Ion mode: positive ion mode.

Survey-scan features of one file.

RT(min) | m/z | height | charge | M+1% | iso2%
0.84 | 152.037 | 6.5e1 | - | - | -
0.84 | 131.057 | 6.2e1 | - | - | -
0.85 | 258.114 | 1.4e2 | - | - | -
0.85 | 170.049 | 7.2e1 | - | - | -
0.86 | 104.073 | 1.5e2 | - | - | -
0.86 | 102.058 | 7.2e1 | - | - | -
0.88 | 204.062 | 7.5e1 | - | - | -
0.89 | 219.032 | 1.3e2 | - | - | -
0.90 | 439.145 | 2.5e2 | - | - | -
0.90 | 455.122 | 1.1e2 | - | - | -
0.90 | 181.039 | 5.9e1 | - | - | -
0.92 | 116.068 | 5.7e2 | - | - | -
0.92 | 276.123 | 3.7e2 | - | - | -
0.92 | 263.023 | 1.7e2 | - | - | -
0.92 | 117.077 | 6.9e1 | - | - | -
0.93 | 162.079 | 2.1e2 | - | - | -
0.93 | 458.193 | 1.4e2 | - | - | -
0.93 | 489.197 | 9.2e1 | - | - | -
0.94 | 527.162 | 8.1e2 | 1 | 21 | -
0.94 | 366.113 | 6.0e2 | 1 | 25 | -
0.94 | 543.136 | 4.2e2 | - | - | -
0.94 | 382.088 | 3.0e2 | - | - | -
0.94 | 1049.351 | 2.5e2 | - | - | -
0.94 | 335.069 | 2.4e2 | - | - | -
0.94 | 490.187 | 1.5e2 | - | - | -
0.94 | 326.123 | 1.0e2 | - | - | -
0.94 | 476.174 | 8.8e1 | - | - | -
0.95 | 127.041 | 2.9e2 | - | - | -
0.95 | 145.053 | 1.9e2 | - | - | -
0.95 | 244.098 | 1.7e2 | - | - | -
0.95 | 163.066 | 1.3e2 | - | - | -
0.95 | 709.233 | 8.4e1 | - | - | -
0.95 | 123.058 | 7.7e1 | - | - | -
0.95 | 349.083 | 7.2e1 | - | - | -
0.95 | 1065.334 | 6.7e1 | - | - | -
0.95 | 261.044 | 6.5e1 | - | - | -
0.95 | 279.055 | 6.2e1 | - | - | -
0.96 | 707.228 | 9.7e2 | - | - | -
0.96 | 348.075 | 4.8e2 | - | - | -
0.96 | 112.052 | 2.1e2 | - | - | -
0.96 | 723.203 | 1.7e2 | - | - | -
0.96 | 136.065 | 1.2e2 | - | - | -
0.96 | 738.156 | 1.0e2 | - | - | -
0.96 | 448.170 | 7.8e1 | 1 | 22 | -
0.96 | 576.107 | 6.6e1 | - | - | -
0.96 | 133.064 | 6.5e1 | - | - | -
0.96 | 475.186 | 7.3e1 | - | - | -
0.96 | 739.175 | 6.4e1 | - | - | -
0.96 | 396.041 | 6.1e1 | - | - | -
0.96 | 837.146 | 6.0e1 | - | - | -
0.97 | 1169.301 | 7.8e1 | - | - | -
0.98 | 827.185 | 1.4e2 | - | - | -
0.98 | 843.154 | 9.1e1 | - | - | -
0.98 | 521.113 | 6.6e1 | - | - | -
0.98 | 765.190 | 5.8e1 | - | - | -
0.99 | 501.037 | 1.1e2 | 1 | 19 | -
0.99 | 485.063 | 1.0e2 | - | - | -
0.99 | 157.015 | 9.8e1 | - | - | -
1.01 | 460.211 | 1.2e2 | - | - | -
1.02 | 460.206 | 1.2e2 | 1 | 19 | -
1.07 | 263.024 | 8.0e1 | - | - | -
1.11 | 157.016 | 9.5e1 | - | - | -
1.12 | 261.064 | 5.8e1 | - | - | -
1.19 | 381.083 | 7.2e1 | - | - | -
1.27 | 152.063 | 6.3e1 | - | - | -
1.29 | 118.087 | 2.8e2 | 1 | 7 | -
1.29 | 487.184 | 1.5e2 | - | - | -
1.29 | 219.105 | 5.9e1 | - | - | -
1.30 | 112.053 | 2.1e2 | - | - | -
1.30 | 349.080 | 9.4e1 | - | - | -
1.30 | 146.097 | 9.4e1 | - | - | -
1.30 | 484.121 | 8.0e1 | - | - | -
1.35 | 261.063 | 5.7e1 | - | - | -
1.43 | 150.062 | 9.7e1 | - | - | -
1.48 | 227.021 | 2.6e2 | - | - | -
1.48 | 169.017 | 1.8e2 | - | - | -
1.49 | 337.094 | 1.2e2 | 1 | 17 | -
1.50 | 215.022 | 1.7e2 | - | - | -
1.50 | 129.020 | 1.6e2 | - | - | -
1.50 | 393.987 | 1.6e2 | - | - | -
1.50 | 437.978 | 1.3e2 | - | - | -
1.50 | 438.986 | 1.2e2 | - | - | -
1.50 | 322.093 | 5.7e1 | 2 | 40 | -
1.51 | 139.006 | 1.5e2 | - | - | -
1.59 | 130.047 | 5.5e2 | - | - | -
1.61 | 313.017 | 6.4e1 | - | - | -
1.69 | 123.046 | 2.0e2 | 1 | 15 | -
1.69 | 165.058 | 1.9e2 | - | - | -
1.82 | 322.090 | 1.1e2 | 2 | 31 | -
1.82 | 330.063 | 5.8e1 | - | - | -
1.83 | 332.138 | 2.0e2 | 1 | 19 | -
1.84 | 113.036 | 2.5e2 | 1 | 8 | 5
1.84 | 245.082 | 8.3e1 | - | - | -
1.84 | 542.061 | 6.5e1 | - | - | -
1.88 | 182.082 | 4.8e2 | - | - | -
1.88 | 165.057 | 3.4e2 | - | - | -
1.88 | 136.078 | 1.9e2 | 1 | 19 | -
1.88 | 484.121 | 1.0e2 | - | - | -
1.88 | 308.090 | 8.2e1 | - | - | -
1.88 | 147.048 | 7.8e1 | - | - | -
